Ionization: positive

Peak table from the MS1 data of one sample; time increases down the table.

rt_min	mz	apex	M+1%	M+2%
6.61	549.308	3.5e1	-	-
6.61	110.020	2.5e1	-	-
6.61	102.015	1.0e1	-	-
6.63	100.510	1.7e1	-	-
6.63	156.970	1.4e1	-	-
6.65	142.958	9.1e0	-	-
6.66	110.017	2.5e1	-	-
6.66	112.959	1.3e1	-	-
6.68	147.969	7.1e0	-	-
6.69	115.967	2.2e1	-	-
6.70	139.989	1.5e1	-	-
6.70	184.980	1.1e1	-	-
6.71	835.276	8.1e0	-	-
6.71	102.093	9.1e0	-	-
6.73	186.960	4.9e1	-	-
6.73	111.522	1.2e1	-	-
6.75	117.959	8.9e0	-	-
6.75	131.978	6.1e0	-	-
6.77	113.015	7.0e0	-	-
6.77	185.990	7.1e0	-	-
6.78	115.965	2.7e1	-	-
6.78	925.295	8.1e0	-	-
6.79	331.073	6.1e0	-	-
6.82	112.019	3.5e1	-	-
6.82	184.986	1.4e1	-	-
6.84	158.009	1.7e1	-	-
6.84	241.887	1.5e1	-	-
6.84	102.088	8.1e0	-	-
6.85	142.966	6.1e0	-	-
6.87	821.240	2.1e1	-	-
6.87	139.984	1.7e1	-	-
6.87	112.516	1.0e1	-	-
6.88	598.183	2.3e1	-	-
6.88	111.987	2.1e1	-	-
6.88	158.006	1.7e1	-	-
6.88	177.066	1.1e1	-	-
6.89	843.248	3.0e1	47	-
6.89	117.960	1.0e1	-	-
6.89	140.956	7.3e0	-	-
6.89	786.232	7.1e0	-	-
6.92	117.965	1.2e1	-	-
6.92	111.518	1.1e1	-	-
6.92	113.017	9.1e0	-	-
6.94	154.998	2.1e1	-	-
6.95	111.522	1.7e1	-	-
6.95	100.509	1.6e1	-	-
6.96	100.511	1.9e1	-	-
6.96	102.014	6.4e0	-	-
6.98	113.015	7.1e0	-	-
6.99	497.154	2.8e1	-	-
6.99	110.020	2.6e1	-	-
7.00	186.957	5.0e1	-	-
7.00	115.967	2.4e1	-	-
7.00	652.234	9.1e0	-	-
7.01	112.018	3.4e1	-	-
7.01	111.984	3.0e1	-	-
7.01	184.982	1.7e1	-	-
7.01	223.986	1.0e1	-	-
7.01	149.954	9.1e0	-	-
7.01	117.959	7.1e0	-	-
7.03	169.977	1.7e1	-	-
7.03	258.890	1.2e1	-	-
7.04	102.092	1.0e1	-	-
7.04	155.990	7.1e0	-	-
7.04	139.991	1.6e1	-	-
7.04	329.078	8.1e0	-	-
7.04	125.961	6.1e0	-	-
7.04	499.162	6.1e0	-	-
7.05	601.319	1.8e1	-	-
7.05	140.993	9.1e0	-	-
7.06	529.159	1.0e1	-	-
7.06	142.965	8.1e0	-	-
7.07	128.954	5.1e1	-	-
7.07	169.982	2.4e1	-	-
7.07	498.141	7.1e0	-	-
7.08	154.995	2.6e1	-	-
7.09	601.336	1.7e1	-	-
7.09	112.969	8.1e0	-	-
7.09	113.017	1.1e1	-	-
7.11	712.224	1.5e1	-	-
7.12	257.196	3.0e1	-	-
7.12	311.225	2.6e1	-	-
7.12	196.144	2.1e1	-	-
7.13	681.416	2.6e1	-	-
7.13	346.265	2.2e1	-	-
7.13	235.173	2.1e1	-	-
7.13	709.382	1.7e1	-	-
7.13	163.041	1.1e1	-	-
7.14	267.074	4.2e1	-	-
7.14	177.126	2.9e1	-	-
7.14	1095.506	9.1e0	-	-
7.14	107.085	8.1e0	-	-
7.15	213.157	2.5e1	-	-
7.15	135.117	1.8e1	-	-
7.17	159.118	2.3e1	-	-
7.18	497.157	3.9e1	-	-
7.18	557.169	1.4e1	-	-
7.18	112.961	1.2e1	-	-
7.18	111.519	8.2e0	-	-
7.18	102.091	6.1e0	-	-
